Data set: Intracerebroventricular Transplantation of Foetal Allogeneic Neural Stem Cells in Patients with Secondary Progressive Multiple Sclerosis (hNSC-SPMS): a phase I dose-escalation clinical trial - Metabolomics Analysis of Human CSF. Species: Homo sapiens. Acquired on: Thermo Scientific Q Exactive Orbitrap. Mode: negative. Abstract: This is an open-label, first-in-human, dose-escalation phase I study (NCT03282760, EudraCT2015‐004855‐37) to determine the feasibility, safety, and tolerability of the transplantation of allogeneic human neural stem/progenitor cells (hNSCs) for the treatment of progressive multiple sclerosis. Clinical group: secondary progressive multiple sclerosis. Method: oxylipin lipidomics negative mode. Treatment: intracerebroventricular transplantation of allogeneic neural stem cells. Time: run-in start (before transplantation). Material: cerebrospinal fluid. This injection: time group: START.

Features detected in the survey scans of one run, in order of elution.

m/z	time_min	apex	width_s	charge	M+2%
299.2587	4.36	3.8e4	5	-	-
318.9801	4.36	3.0e4	3	-	-
585.0986	4.36	8.9e4	2	1	29
575.0698	4.36	5.5e4	2	1	62
315.0576	4.36	3.6e4	1	-	-
367.0139	4.36	3.1e4	2	-	-
521.0826	4.37	2.0e5	3	1	33
407.2567	4.38	9.7e4	1	-	-
409.2537	4.38	3.4e4	1	-	-
436.0814	4.39	5.2e4	2	-	-
118.9609	4.39	2.8e5	1	-	-
358.9931	4.39	1.9e5	3	-	-
101.9323	4.39	9.9e4	3	-	-
240.0635	4.39	9.3e4	4	-	-
360.9726	4.39	4.5e4	3	-	-
357.0137	4.40	2.9e5	5	-	-
301.0055	4.40	1.8e5	2	-	-
358.0134	4.40	1.2e5	2	-	-
151.9872	4.40	7.7e4	3	-	-
195.0144	4.40	7.1e4	3	-	-
359.0106	4.40	6.3e4	3	-	-
137.0262	4.40	3.0e5	2	-	-
224.0314	4.40	2.3e5	5	-	-
421.0472	4.40	2.2e5	2	-	-
166.2627	4.40	1.9e5	2	-	-
152.9670	4.40	1.6e5	2	-	-
136.9719	4.40	1.3e5	2	-	-
212.0451	4.40	1.3e5	4	-	-
409.0220	4.40	1.0e5	1	-	-
164.5871	4.40	1.0e5	3	-	-
477.1282	4.40	9.7e4	3	-	-
233.0279	4.40	9.3e4	4	-	-
165.5559	4.40	8.3e4	3	-	-
532.9879	4.40	7.7e4	3	-	-
633.0369	4.40	7.6e4	3	-	-
213.0423	4.40	7.3e4	3	-	-
455.0720	4.40	7.3e4	4	-	-
233.0153	4.40	6.7e4	4	-	-
143.0451	4.40	6.1e4	40	-	-
377.0393	4.40	6.1e4	6	-	-
168.1019	4.40	6.0e4	3	-	-
168.0188	4.41	2.2e5	2	-	-
193.0351	4.41	1.9e5	2	-	-
427.0673	4.41	1.6e5	3	1	-
169.0156	4.41	1.4e5	3	-	-
179.0190	4.41	1.3e5	3	-	-
165.8158	4.41	1.3e5	2	-	-
632.0356	4.41	1.0e5	3	-	-
487.0215	4.41	7.4e4	3	-	-
226.0064	4.41	6.7e4	5	-	-
156.9799	4.41	6.3e4	10	-	-
658.1580	4.41	6.1e4	3	-	-
377.2728	4.41	2.4e5	30	1	-
166.7746	4.41	9.8e4	1	-	-
505.0516	4.41	9.7e4	7	-	-
150.4965	4.41	4.6e4	3	-	-
221.1541	4.42	2.2e5	3	-	-
128.0340	4.42	4.2e4	1	-	-
127.0500	4.42	8.9e4	81	-	-
154.0862	4.42	6.3e4	10	-	-
490.0199	4.42	3.9e4	1	-	-
105.0444	4.42	2.3e4	2	-	-
327.2540	4.43	3.0e5	2	1	-
250.1446	4.43	1.2e5	2	-	-
227.1647	4.43	4.5e4	2	-	-
299.2588	4.43	3.4e4	2	-	-
155.0815	4.44	5.5e4	5	-	-
143.0701	4.44	5.4e4	3	-	-
241.1805	4.44	5.1e4	8	-	-
300.0435	4.44	2.0e4	2	-	-
730.1790	4.44	7.4e4	2	1	-
463.2338	4.44	6.4e4	23	-	-
349.2359	4.44	5.2e4	2	-	-
465.1110	4.44	4.7e4	4	-	-
173.0808	4.44	4.2e4	2	-	-
594.1228	4.44	3.8e4	3	-	-
315.2539	4.44	3.5e4	3	-	-
127.0364	4.44	3.3e4	2	-	-
506.0517	4.44	2.3e4	1	-	-
635.0367	4.45	1.3e5	2	1	70
240.0636	4.45	8.6e4	3	-	-
150.0662	4.45	7.3e4	5	-	-
283.2643	4.45	5.7e4	22	-	-
447.0811	4.45	5.2e4	3	-	-
524.0622	4.45	4.1e4	1	-	-
108.0441	4.45	3.2e4	1	-	-
223.3745	4.45	2.4e4	2	-	-
583.4326	4.45	1.1e5	4	1	-
114.9327	4.45	3.1e4	23	-	-
153.1023	4.46	3.0e4	5	-	-
388.2741	4.46	1.3e5	3	1	-
389.8734	4.46	1.1e5	3	-	-
659.0265	4.46	6.8e4	2	-	-
434.1354	4.46	5.9e4	5	-	-
127.0864	4.46	3.2e4	2	-	-
477.0931	4.47	1.7e5	3	-	-
457.0510	4.47	1.1e5	4	1	-
667.0475	4.47	8.3e4	3	1	59
634.0148	4.47	6.8e4	3	-	-
349.0083	4.47	4.5e4	2	-	-
323.2199	4.47	4.0e4	6	-	-
104.9525	4.47	3.6e4	4	-	-
197.0925	4.47	3.0e4	11	-	-
142.0497	4.47	2.9e4	3	-	-
302.0051	4.47	2.4e4	4	-	-
539.0938	4.47	3.0e5	2	1	-
226.9862	4.47	2.8e5	2	-	-
208.9750	4.47	2.7e5	2	-	-
350.9705	4.47	2.6e5	2	-	-
701.2522	4.47	2.4e5	3	1	41
452.0719	4.47	2.3e5	3	1	-
274.9716	4.47	2.1e5	2	-	-
761.1510	4.47	2.1e5	2	-	-
465.0548	4.47	2.1e5	2	-	-
465.0920	4.47	2.0e5	3	1	-
689.1107	4.47	2.0e5	2	-	-
301.0055	4.47	1.9e5	2	-	-
503.0687	4.47	1.9e5	4	1	-
762.1509	4.47	1.7e5	2	1	-
346.0308	4.47	1.6e5	3	-	-
305.9636	4.47	1.6e5	2	-	-
507.1390	4.47	1.6e5	3	1	-
527.0197	4.47	1.6e5	2	-	-
306.9610	4.47	1.5e5	2	-	-
690.1104	4.47	1.5e5	2	1	-
491.0896	4.47	1.5e5	2	-	-
717.1050	4.47	1.3e5	2	1	-
363.0419	4.47	1.2e5	3	-	-
266.9630	4.47	1.1e5	2	-	-
347.0283	4.47	1.1e5	3	-	-
488.1075	4.47	9.9e4	4	-	-
653.0874	4.47	9.6e4	2	-	-
128.9583	4.47	9.3e4	2	-	-
641.1076	4.47	9.2e4	2	-	-
469.0430	4.47	8.3e4	3	-	-
233.9238	4.47	7.0e4	1	-	-
102.9554	4.47	6.3e4	4	-	-
489.1097	4.47	6.3e4	2	-	-
431.1237	4.47	6.2e4	4	-	-
234.9210	4.47	5.7e4	1	-	-
467.0521	4.47	5.0e4	3	-	-
343.0516	4.47	3.9e4	4	-	-
150.0548	4.47	3.4e4	9	-	-
433.0127	4.48	1.5e5	3	-	-
103.0385	4.48	1.4e5	3	-	-
180.9722	4.48	1.4e5	4	-	-
417.0705	4.48	1.3e5	3	-	-
525.0386	4.48	1.2e5	3	-	-
302.9851	4.48	9.6e4	4	-	-
287.0443	4.48	8.9e4	3	-	-
473.0293	4.48	8.7e4	2	-	-
501.0511	4.48	8.7e4	4	-	-
244.9971	4.48	8.0e4	2	-	-
478.0907	4.48	8.0e4	3	-	-
491.1070	4.48	7.1e4	2	-	-
390.8802	4.48	6.9e4	2	-	-
530.0035	4.48	6.8e4	3	-	-
102.7793	4.48	6.5e4	2	-	-
421.0311	4.48	6.4e4	3	-	-
348.0103	4.48	6.0e4	2	-	-
369.1269	4.48	5.5e4	7	-	-
507.1036	4.48	5.4e4	3	-	-
159.9778	4.48	4.9e4	6	-	-
227.9859	4.48	4.4e4	3	-	-
389.2876	4.48	4.0e4	3	-	-
228.9658	4.48	3.8e4	2	-	-
209.9748	4.48	3.1e4	2	-	-
487.0537	4.48	8.9e4	3	-	-
483.0592	4.48	8.1e4	4	-	-
443.0121	4.48	7.0e4	3	-	-
474.0938	4.48	6.3e4	3	-	-
164.0820	4.48	3.0e4	20	-	-
183.0109	4.48	2.5e4	7	-	-
379.1558	4.49	2.3e5	7	1	-
279.1635	4.49	2.2e5	3	-	-
569.0667	4.49	6.6e4	3	-	-
730.1792	4.49	5.2e4	19	-	-
503.0497	4.49	4.8e4	1	-	-
147.0652	4.49	2.6e4	3	-	-
583.1382	4.49	4.8e4	11	-	-
353.2007	4.50	2.0e5	3	1	-
523.0615	4.50	1.7e5	2	1	-
558.9896	4.50	4.0e4	1	-	-
323.1686	4.50	2.5e4	5	-	-
451.0228	4.51	8.2e4	2	-	-
120.0554	4.51	5.0e4	19	-	-
465.1107	4.51	4.1e4	18	-	-
168.1020	4.51	2.4e4	14	-	-
133.0494	4.51	2.3e4	4	-	-
409.2725	4.51	5.8e4	2	-	-
313.2383	4.51	5.6e4	2	-	-
227.1649	4.51	3.4e4	19	-	-
423.0442	4.52	5.3e4	2	-	-
463.0775	4.52	4.7e4	2	-	-
409.0216	4.52	9.3e4	3	1	39
372.0659	4.52	3.6e4	19	-	-
313.0430	4.52	3.6e4	4	-	-
479.0180	4.52	3.1e4	2	-	-
215.1283	4.52	2.6e4	5	-	-
173.0297	4.52	2.3e4	18	-	-
